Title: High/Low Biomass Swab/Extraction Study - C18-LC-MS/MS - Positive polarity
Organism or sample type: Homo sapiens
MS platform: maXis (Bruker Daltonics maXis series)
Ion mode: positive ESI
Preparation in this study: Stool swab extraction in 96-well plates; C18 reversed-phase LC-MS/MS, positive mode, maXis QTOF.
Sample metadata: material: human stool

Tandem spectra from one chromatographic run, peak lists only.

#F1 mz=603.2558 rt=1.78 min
{"mz_array": [261.108, 262.107, 319.209, 365.138, 366.137, 426.118, 443.108, 445.986, 447.062, 449.668], "intensity_array": [22, 11, 9, 100, 20, 9, 9, 10, 10, 9]}

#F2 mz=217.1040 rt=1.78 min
{"mz_array": [109.073, 125.098, 130.058, 157.079, 158.077, 183.105, 186.078, 194.936, 204.045, 217.105], "intensity_array": [27, 30, 37, 47, 37, 60, 33, 42, 30, 100]}

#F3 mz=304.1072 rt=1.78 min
{"mz_array": [105.033, 137.059, 167.081, 199.062, 208.083, 218.127, 220.742, 245.067, 263.080, 302.175], "intensity_array": [22, 100, 24, 30, 26, 22, 25, 46, 24, 26]}

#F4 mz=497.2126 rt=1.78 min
{"mz_array": [167.078, 197.045, 210.092, 261.110, 279.094, 337.103, 338.110, 339.048, 365.137, 366.140], "intensity_array": [18, 19, 18, 70, 20, 100, 52, 17, 52, 16]}

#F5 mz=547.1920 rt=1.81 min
{"mz_array": [118.966, 233.075, 249.044, 261.119, 267.031, 307.159, 337.105, 338.110, 414.065, 423.516], "intensity_array": [16, 22, 22, 15, 15, 19, 100, 28, 15, 18]}

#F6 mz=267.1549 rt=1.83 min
{"mz_array": [95.085, 121.100, 143.118, 183.132, 185.095, 211.088, 216.975, 243.103, 260.134, 267.155], "intensity_array": [28, 23, 28, 31, 23, 28, 25, 28, 27, 100]}

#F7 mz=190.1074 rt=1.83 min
{"mz_array": [120.044, 130.088, 137.058, 143.997, 144.967, 148.970, 166.982, 167.979, 181.086, 190.110], "intensity_array": [20, 40, 24, 27, 20, 26, 25, 100, 18, 53]}

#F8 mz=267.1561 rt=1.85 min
{"mz_array": [101.058, 113.061, 118.042, 123.080, 233.032, 237.104, 245.013, 249.158, 256.141, 267.156], "intensity_array": [34, 37, 34, 34, 51, 35, 39, 40, 38, 100]}

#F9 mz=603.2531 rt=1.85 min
{"mz_array": [95.088, 199.060, 261.109, 261.144, 291.176, 365.135, 366.140, 432.110, 447.148, 452.129], "intensity_array": [11, 11, 18, 11, 11, 100, 22, 12, 11, 12]}

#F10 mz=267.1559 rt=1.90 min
{"mz_array": [141.167, 163.076, 183.971, 187.083, 223.103, 225.017, 249.103, 249.152, 258.095, 267.156], "intensity_array": [21, 21, 19, 23, 24, 21, 23, 25, 25, 100]}

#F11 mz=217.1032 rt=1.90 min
{"mz_array": [105.035, 141.092, 144.077, 148.086, 160.991, 167.081, 174.076, 179.088, 193.127, 217.103], "intensity_array": [32, 23, 50, 28, 28, 23, 26, 25, 23, 100]}

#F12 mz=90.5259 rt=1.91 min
{"mz_array": [79.018, 88.024, 90.527], "intensity_array": [100, 43, 61]}

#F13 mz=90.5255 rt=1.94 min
{"mz_array": [79.017, 81.152, 81.523, 88.022, 88.061, 88.145, 90.526], "intensity_array": [38, 11, 27, 100, 7, 8, 34]}

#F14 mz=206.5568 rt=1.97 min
{"mz_array": [99.077, 105.033, 107.048, 114.971, 140.029, 160.078, 176.062, 180.058, 188.086, 190.079], "intensity_array": [70, 100, 64, 62, 64, 66, 68, 73, 65, 75]}

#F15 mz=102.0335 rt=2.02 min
{"mz_array": [79.001, 79.017, 80.019, 80.036, 84.959, 88.023, 94.885, 97.027, 100.035], "intensity_array": [11, 57, 27, 21, 17, 100, 7, 28, 45]}

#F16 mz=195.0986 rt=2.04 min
{"mz_array": [105.035, 117.038, 125.058, 138.064, 139.042, 153.071, 166.073, 179.064, 186.089, 195.096], "intensity_array": [27, 24, 29, 25, 29, 26, 33, 25, 25, 100]}

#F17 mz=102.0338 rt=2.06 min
{"mz_array": [79.018, 80.113, 88.024, 88.058, 91.024, 97.027, 98.029, 100.033], "intensity_array": [78, 6, 100, 6, 3, 26, 7, 9]}

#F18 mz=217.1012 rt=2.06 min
{"mz_array": [125.065, 141.097, 144.080, 156.099, 163.074, 171.057, 173.010, 183.102, 207.055, 217.102], "intensity_array": [40, 43, 73, 42, 38, 55, 39, 87, 42, 100]}

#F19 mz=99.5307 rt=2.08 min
{"mz_array": [88.024, 97.027], "intensity_array": [43, 100]}

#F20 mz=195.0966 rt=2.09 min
{"mz_array": [106.055, 114.971, 128.109, 153.948, 163.035, 164.050, 172.075, 173.036, 178.089, 185.081], "intensity_array": [81, 82, 88, 87, 87, 100, 88, 91, 84, 86]}

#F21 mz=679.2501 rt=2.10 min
{"mz_array": [238.027, 327.162, 337.106, 337.162, 338.108, 365.137, 366.141, 478.137, 489.121, 519.922], "intensity_array": [6, 6, 45, 5, 9, 100, 16, 6, 8, 5]}

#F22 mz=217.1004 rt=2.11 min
{"mz_array": [91.907, 105.034, 141.092, 144.082, 151.043, 165.093, 181.089, 183.102, 184.104, 217.104], "intensity_array": [43, 49, 45, 61, 41, 47, 53, 86, 45, 100]}

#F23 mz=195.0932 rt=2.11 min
{"mz_array": [99.080, 113.962, 138.066, 162.052, 165.986, 172.060, 172.953, 175.078, 179.064, 185.081], "intensity_array": [50, 55, 100, 70, 53, 50, 50, 59, 85, 52]}

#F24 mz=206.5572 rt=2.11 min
{"mz_array": [95.085, 105.032, 106.046, 144.000, 159.089, 173.083, 179.186, 183.034, 195.047, 195.883], "intensity_array": [100, 88, 57, 83, 88, 61, 56, 81, 57, 64]}

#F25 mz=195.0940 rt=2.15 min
{"mz_array": [86.098, 93.069, 107.086, 127.002, 137.022, 138.069, 155.070, 176.065, 179.080, 195.090], "intensity_array": [16, 18, 16, 20, 17, 16, 16, 17, 17, 100]}

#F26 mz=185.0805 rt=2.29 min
{"mz_array": [120.101, 124.989, 126.064, 151.073, 153.055, 154.063, 167.107, 169.083, 182.120, 185.081], "intensity_array": [15, 14, 14, 19, 30, 31, 16, 16, 16, 100]}

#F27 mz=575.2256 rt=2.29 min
{"mz_array": [168.007, 261.111, 263.121, 277.042, 300.109, 337.102, 338.101, 365.137, 366.143, 498.146], "intensity_array": [17, 37, 21, 17, 17, 61, 20, 100, 23, 16]}

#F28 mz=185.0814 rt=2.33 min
{"mz_array": [93.075, 121.100, 139.110, 143.999, 151.071, 153.054, 156.062, 167.066, 169.063, 185.083], "intensity_array": [42, 38, 40, 53, 52, 63, 48, 48, 37, 100]}

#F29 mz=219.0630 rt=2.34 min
{"mz_array": [105.035, 119.966, 140.927, 183.105, 186.040, 187.053, 202.067, 202.149, 211.079, 219.066], "intensity_array": [94, 71, 57, 52, 66, 55, 52, 81, 53, 100]}

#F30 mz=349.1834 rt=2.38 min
{"mz_array": [124.987, 170.024, 181.078, 185.079, 186.085, 220.099, 225.039, 225.088, 273.076, 349.184], "intensity_array": [3, 2, 2, 11, 3, 4, 2, 2, 2, 100]}

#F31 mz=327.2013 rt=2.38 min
{"mz_array": [133.084, 177.112, 179.069, 223.017, 237.074, 254.083, 263.077, 263.157, 325.152, 327.202], "intensity_array": [65, 43, 27, 25, 27, 26, 26, 26, 63, 100]}

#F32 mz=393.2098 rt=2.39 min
{"mz_array": [107.050, 163.073, 177.140, 195.100, 209.080, 284.096, 288.044, 337.203, 377.128, 393.211], "intensity_array": [9, 11, 8, 11, 18, 7, 7, 8, 8, 100]}

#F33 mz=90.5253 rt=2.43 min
{"mz_array": [81.518, 88.022], "intensity_array": [63, 100]}

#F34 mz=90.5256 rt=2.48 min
{"mz_array": [74.946, 79.017, 88.024, 90.525], "intensity_array": [11, 60, 45, 100]}

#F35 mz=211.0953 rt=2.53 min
{"mz_array": [129.099, 130.034, 135.081, 149.061, 151.116, 153.053, 153.091, 169.120, 193.127, 211.093], "intensity_array": [19, 17, 16, 55, 21, 20, 20, 20, 21, 100]}

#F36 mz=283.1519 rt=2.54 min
{"mz_array": [133.086, 153.095, 197.068, 201.093, 205.117, 206.911, 212.007, 251.089, 265.143, 283.153], "intensity_array": [7, 7, 8, 7, 7, 7, 7, 9, 21, 100]}

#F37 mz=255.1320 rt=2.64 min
{"mz_array": [97.063, 163.078, 195.100, 196.103, 203.041, 225.098, 229.077, 239.102, 239.147, 255.131], "intensity_array": [4, 10, 100, 25, 6, 7, 6, 4, 6, 40]}

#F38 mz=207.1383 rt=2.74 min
{"mz_array": [93.071, 113.060, 123.081, 138.050, 149.096, 151.117, 171.119, 178.068, 189.090, 207.138], "intensity_array": [28, 27, 60, 28, 28, 44, 35, 28, 46, 100]}

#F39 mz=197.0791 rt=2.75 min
{"mz_array": [85.099, 95.084, 99.043, 99.057, 140.038, 154.033, 155.070, 175.030, 188.085, 197.078], "intensity_array": [13, 13, 24, 13, 12, 12, 22, 17, 20, 100]}

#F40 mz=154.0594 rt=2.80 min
{"mz_array": [104.044, 107.025, 121.046, 126.969, 127.035, 129.050, 130.022, 141.052, 142.079, 154.060], "intensity_array": [6, 5, 5, 5, 23, 5, 5, 7, 6, 100]}

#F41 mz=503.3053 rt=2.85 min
{"mz_array": [89.060, 133.085, 177.111, 261.110, 265.140, 267.154, 283.173, 307.108, 483.262, 503.301], "intensity_array": [33, 54, 32, 63, 26, 59, 32, 41, 24, 100]}

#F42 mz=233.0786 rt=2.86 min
{"mz_array": [105.036, 123.054, 134.045, 172.096, 173.100, 199.063, 200.089, 209.066, 218.070, 233.077], "intensity_array": [17, 13, 16, 30, 19, 16, 14, 13, 16, 100]}

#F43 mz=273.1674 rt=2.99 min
{"mz_array": [147.118, 175.111, 181.014, 224.117, 237.141, 239.127, 243.106, 255.153, 257.136, 273.167], "intensity_array": [6, 6, 6, 6, 6, 10, 7, 7, 7, 100]}

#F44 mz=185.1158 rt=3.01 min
{"mz_array": [111.082, 115.076, 119.964, 121.102, 139.109, 167.106, 170.221, 174.058, 177.050, 185.114], "intensity_array": [7, 8, 6, 8, 15, 6, 6, 7, 6, 100]}

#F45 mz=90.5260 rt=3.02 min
{"mz_array": [79.017, 81.005, 88.023], "intensity_array": [49, 4, 100]}

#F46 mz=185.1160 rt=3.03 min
{"mz_array": [125.987, 134.054, 139.111, 145.109, 152.115, 163.073, 163.114, 167.071, 168.135, 185.115], "intensity_array": [22, 23, 31, 20, 21, 20, 36, 26, 19, 100]}

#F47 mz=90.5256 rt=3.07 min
{"mz_array": [79.016, 79.086, 87.007, 88.022, 89.025], "intensity_array": [33, 16, 34, 100, 36]}

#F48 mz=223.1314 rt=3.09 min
{"mz_array": [105.037, 126.040, 131.085, 159.046, 162.059, 202.036, 202.256, 207.137, 211.059, 223.132], "intensity_array": [16, 15, 15, 16, 15, 16, 23, 24, 15, 100]}

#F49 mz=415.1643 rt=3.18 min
{"mz_array": [183.034, 191.039, 209.047, 211.100, 227.059, 228.060, 233.084, 245.070, 263.081, 415.163], "intensity_array": [13, 13, 27, 11, 31, 14, 13, 68, 39, 100]}

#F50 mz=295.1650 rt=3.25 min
{"mz_array": [121.040, 139.050, 139.113, 153.091, 217.091, 217.121, 245.064, 277.156, 278.156, 295.166], "intensity_array": [34, 16, 13, 16, 17, 15, 17, 36, 14, 100]}

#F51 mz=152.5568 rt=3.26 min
{"mz_array": [82.008, 93.035, 97.991, 116.969, 125.058, 125.098, 137.050, 139.017, 144.055, 145.015], "intensity_array": [51, 79, 55, 85, 48, 100, 67, 59, 66, 57]}

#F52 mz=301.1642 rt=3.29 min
{"mz_array": [101.058, 109.065, 111.042, 208.091, 249.144, 259.091, 261.056, 267.160, 299.147, 301.164], "intensity_array": [45, 62, 35, 46, 39, 34, 37, 76, 35, 100]}

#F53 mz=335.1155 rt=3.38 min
{"mz_array": [105.032, 160.991, 179.006, 230.069, 232.074, 233.078, 249.046, 267.052, 268.062, 295.048], "intensity_array": [16, 21, 10, 100, 7, 8, 11, 18, 13, 10]}

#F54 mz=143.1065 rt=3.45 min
{"mz_array": [81.073, 97.098, 100.079, 101.074, 107.083, 110.898, 123.955, 125.095, 133.049, 143.105], "intensity_array": [53, 80, 54, 38, 43, 41, 39, 100, 51, 80]}

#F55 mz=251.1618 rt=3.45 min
{"mz_array": [95.083, 105.032, 106.034, 123.083, 125.065, 149.058, 172.099, 229.072, 234.029, 251.163], "intensity_array": [18, 22, 13, 15, 13, 15, 14, 16, 18, 100]}

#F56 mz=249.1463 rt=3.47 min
{"mz_array": [86.095, 121.068, 196.145, 203.100, 219.089, 228.105, 229.079, 230.064, 232.171, 249.148], "intensity_array": [12, 12, 13, 11, 14, 12, 15, 12, 14, 100]}

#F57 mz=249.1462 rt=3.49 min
{"mz_array": [107.036, 171.067, 184.978, 201.097, 228.096, 229.076, 232.131, 233.114, 234.105, 249.146], "intensity_array": [17, 14, 14, 18, 15, 14, 14, 19, 15, 100]}

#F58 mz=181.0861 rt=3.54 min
{"mz_array": [104.907, 105.033, 120.034, 123.043, 124.048, 141.052, 158.023, 162.075, 163.074, 181.084], "intensity_array": [22, 100, 19, 39, 25, 19, 20, 20, 19, 53]}

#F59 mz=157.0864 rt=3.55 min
{"mz_array": [85.065, 97.029, 97.989, 103.022, 105.040, 106.990, 115.965, 132.034, 133.976, 134.975], "intensity_array": [86, 93, 74, 69, 84, 63, 64, 100, 89, 99]}

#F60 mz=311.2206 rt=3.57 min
{"mz_array": [127.075, 139.049, 149.095, 151.118, 161.129, 275.202, 287.042, 293.181, 293.209, 309.203], "intensity_array": [73, 75, 72, 69, 72, 80, 72, 100, 85, 65]}

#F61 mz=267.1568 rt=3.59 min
{"mz_array": [178.063, 202.101, 212.167, 227.095, 228.102, 244.108, 247.115, 249.108, 251.122, 267.159], "intensity_array": [14, 11, 11, 13, 13, 11, 14, 17, 11, 100]}

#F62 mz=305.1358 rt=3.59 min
{"mz_array": [89.057, 99.045, 109.069, 223.077, 251.199, 265.108, 268.066, 273.083, 277.102, 305.132], "intensity_array": [19, 21, 20, 20, 19, 35, 19, 23, 24, 100]}

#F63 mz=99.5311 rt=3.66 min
{"mz_array": [85.518, 88.027, 90.523, 97.027, 98.009, 99.532], "intensity_array": [47, 100, 38, 50, 48, 60]}

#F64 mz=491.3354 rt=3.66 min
{"mz_array": [161.099, 177.124, 189.127, 233.084, 279.155, 361.249, 397.281, 407.303, 455.315, 473.332], "intensity_array": [60, 46, 53, 51, 100, 65, 53, 59, 66, 88]}

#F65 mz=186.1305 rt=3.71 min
{"mz_array": [88.007, 97.990, 111.084, 141.094, 145.107, 163.030, 163.114, 164.121, 169.121, 186.132], "intensity_array": [37, 43, 33, 31, 43, 31, 100, 33, 38, 42]}

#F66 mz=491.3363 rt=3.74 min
{"mz_array": [184.075, 199.147, 225.139, 267.156, 283.159, 425.304, 455.316, 473.325, 489.234, 491.337], "intensity_array": [34, 41, 37, 67, 52, 48, 44, 51, 41, 100]}

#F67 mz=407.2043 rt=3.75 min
{"mz_array": [167.071, 190.989, 251.122, 253.199, 267.109, 293.136, 369.090, 389.190, 405.227, 407.204], "intensity_array": [66, 34, 76, 30, 31, 37, 42, 34, 42, 100]}

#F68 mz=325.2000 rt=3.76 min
{"mz_array": [91.055, 101.059, 107.051, 161.099, 180.106, 192.073, 265.199, 289.182, 307.188, 323.184], "intensity_array": [37, 38, 38, 41, 40, 41, 37, 44, 68, 100]}

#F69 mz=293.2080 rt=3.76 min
{"mz_array": [133.103, 147.144, 151.080, 163.091, 177.132, 191.999, 218.116, 243.047, 272.137, 293.210], "intensity_array": [77, 42, 66, 39, 43, 42, 40, 42, 40, 100]}

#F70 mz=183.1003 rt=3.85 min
{"mz_array": [95.050, 111.032, 123.082, 123.116, 141.956, 144.057, 159.011, 159.038, 159.968, 183.096], "intensity_array": [88, 53, 81, 96, 71, 58, 56, 100, 61, 61]}

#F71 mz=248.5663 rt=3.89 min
{"mz_array": [91.056, 115.007, 173.102, 229.057, 237.058, 237.084, 238.059, 242.092, 246.064, 247.062], "intensity_array": [27, 13, 14, 15, 100, 23, 27, 14, 36, 23]}

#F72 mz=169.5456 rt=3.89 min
{"mz_array": [91.055, 102.023, 104.930, 120.031, 147.972, 149.034, 151.110, 158.039, 167.043, 168.043], "intensity_array": [24, 14, 20, 14, 13, 17, 13, 43, 100, 10]}

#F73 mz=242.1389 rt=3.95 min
{"mz_array": [109.101, 137.097, 149.092, 155.105, 173.115, 196.134, 207.138, 224.128, 225.159, 242.136], "intensity_array": [42, 25, 24, 50, 37, 25, 28, 51, 38, 100]}

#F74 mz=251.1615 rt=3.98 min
{"mz_array": [99.047, 191.074, 197.012, 199.068, 223.103, 227.124, 233.149, 233.184, 234.150, 251.161], "intensity_array": [9, 9, 11, 9, 10, 11, 14, 12, 10, 100]}

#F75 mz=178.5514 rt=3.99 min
{"mz_array": [91.055, 146.048, 149.032, 154.027, 160.985, 161.061, 166.025, 167.042, 175.032, 176.047], "intensity_array": [61, 51, 50, 52, 53, 48, 47, 100, 48, 56]}

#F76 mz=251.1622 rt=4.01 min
{"mz_array": [127.116, 179.101, 181.052, 189.103, 194.034, 220.117, 221.074, 241.052, 242.093, 251.161], "intensity_array": [19, 18, 20, 17, 19, 18, 18, 18, 17, 100]}

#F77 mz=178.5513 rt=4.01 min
{"mz_array": [96.993, 105.034, 115.007, 132.066, 137.052, 147.044, 157.052, 159.039, 166.055, 173.048], "intensity_array": [47, 100, 49, 36, 38, 40, 59, 34, 38, 48]}

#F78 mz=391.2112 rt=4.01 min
{"mz_array": [97.103, 151.114, 245.138, 258.106, 262.130, 355.214, 373.224, 389.195, 389.249, 391.213], "intensity_array": [17, 16, 21, 17, 16, 19, 42, 22, 17, 100]}

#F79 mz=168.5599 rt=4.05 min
{"mz_array": [91.054, 96.998, 105.034, 106.037, 110.010, 130.027, 149.068, 150.019, 157.054, 158.035], "intensity_array": [23, 24, 100, 24, 26, 25, 32, 25, 51, 25]}

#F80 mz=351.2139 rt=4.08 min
{"mz_array": [135.125, 155.104, 163.071, 196.092, 202.121, 205.063, 239.131, 305.173, 349.199, 351.213], "intensity_array": [19, 27, 19, 19, 18, 22, 19, 18, 55, 100]}

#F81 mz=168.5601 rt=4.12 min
{"mz_array": [105.034, 106.036, 112.994, 115.006, 131.001, 131.047, 139.038, 157.050, 166.032, 166.054], "intensity_array": [100, 43, 13, 46, 13, 14, 13, 36, 13, 36]}

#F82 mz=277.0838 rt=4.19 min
{"mz_array": [93.073, 95.084, 101.062, 161.134, 181.097, 246.094, 249.104, 249.311, 258.103, 277.082], "intensity_array": [19, 21, 20, 19, 24, 25, 20, 25, 100, 66]}

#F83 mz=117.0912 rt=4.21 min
{"mz_array": [116.070, 116.109, 117.070, 117.093], "intensity_array": [51, 45, 100, 77]}

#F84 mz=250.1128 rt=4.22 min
{"mz_array": [100.087, 141.085, 169.050, 194.103, 201.079, 207.109, 221.070, 228.075, 239.082, 250.115], "intensity_array": [30, 29, 29, 28, 29, 28, 61, 30, 55, 100]}

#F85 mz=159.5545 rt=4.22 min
{"mz_array": [81.019, 97.012, 104.926, 105.036, 106.040, 112.990, 118.042, 119.028, 133.030, 157.062], "intensity_array": [37, 40, 44, 100, 37, 81, 36, 41, 36, 48]}

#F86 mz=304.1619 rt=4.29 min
{"mz_array": [81.071, 83.084, 99.080, 105.031, 160.993, 193.094, 197.011, 229.073, 233.097, 245.112], "intensity_array": [79, 68, 74, 74, 100, 78, 89, 83, 72, 92]}

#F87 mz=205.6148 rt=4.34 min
{"mz_array": [111.117, 138.127, 144.064, 165.141, 176.095, 183.150, 185.104, 194.106, 194.168, 203.113], "intensity_array": [26, 22, 19, 100, 31, 74, 35, 80, 21, 31]}

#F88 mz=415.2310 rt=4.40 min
{"mz_array": [109.103, 125.098, 173.117, 175.112, 189.115, 235.139, 355.178, 378.287, 397.260, 415.230], "intensity_array": [37, 52, 35, 40, 33, 37, 35, 34, 38, 100]}

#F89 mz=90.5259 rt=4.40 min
{"mz_array": [79.018, 80.769, 81.523, 88.023, 88.123, 88.530, 90.524], "intensity_array": [100, 32, 22, 57, 12, 10, 37]}

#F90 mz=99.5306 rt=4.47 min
{"mz_array": [87.987, 88.022, 88.089, 97.028, 97.989], "intensity_array": [24, 100, 25, 60, 42]}

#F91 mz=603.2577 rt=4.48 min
{"mz_array": [109.065, 133.092, 261.111, 285.100, 365.137, 365.198, 366.141, 367.140, 367.211, 369.187], "intensity_array": [8, 6, 26, 11, 100, 7, 16, 8, 7, 6]}

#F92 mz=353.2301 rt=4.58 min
{"mz_array": [99.045, 114.095, 163.075, 207.123, 271.213, 277.152, 336.215, 351.111, 351.214, 353.230], "intensity_array": [9, 9, 18, 9, 9, 11, 11, 9, 51, 100]}

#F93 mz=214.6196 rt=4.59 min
{"mz_array": [116.110, 149.129, 159.121, 163.068, 167.153, 185.097, 194.108, 195.139, 203.113, 211.102], "intensity_array": [31, 40, 49, 31, 35, 43, 55, 54, 100, 33]}

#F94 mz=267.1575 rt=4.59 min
{"mz_array": [83.085, 121.068, 152.059, 153.105, 155.104, 229.112, 233.147, 246.128, 250.146, 267.155], "intensity_array": [23, 19, 22, 18, 18, 20, 28, 18, 19, 100]}

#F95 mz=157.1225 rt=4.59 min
{"mz_array": [94.069, 95.088, 95.978, 105.035, 109.100, 115.110, 135.134, 139.110, 140.123, 157.120], "intensity_array": [23, 24, 37, 12, 24, 27, 33, 25, 17, 100]}

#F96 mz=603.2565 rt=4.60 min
{"mz_array": [93.067, 179.107, 229.074, 261.109, 279.158, 317.169, 337.105, 365.136, 366.137, 387.207], "intensity_array": [11, 10, 9, 29, 9, 10, 9, 100, 20, 14]}

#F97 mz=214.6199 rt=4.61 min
{"mz_array": [92.962, 95.088, 124.046, 165.126, 181.100, 193.094, 194.094, 194.102, 195.142, 202.112], "intensity_array": [57, 66, 60, 56, 60, 61, 84, 59, 100, 84]}

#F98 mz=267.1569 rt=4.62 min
{"mz_array": [169.035, 175.069, 175.148, 181.057, 187.126, 237.126, 245.119, 247.118, 249.182, 267.159], "intensity_array": [12, 15, 11, 13, 15, 11, 12, 12, 15, 100]}

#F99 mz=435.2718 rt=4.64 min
{"mz_array": [158.070, 239.056, 246.119, 249.147, 394.115, 398.231, 417.245, 433.218, 433.260, 435.272], "intensity_array": [7, 8, 8, 8, 11, 8, 9, 12, 18, 100]}

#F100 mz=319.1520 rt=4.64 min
{"mz_array": [105.035, 151.063, 193.127, 198.188, 202.135, 223.145, 238.165, 270.084, 289.131, 319.152], "intensity_array": [30, 34, 18, 18, 17, 16, 18, 16, 18, 100]}
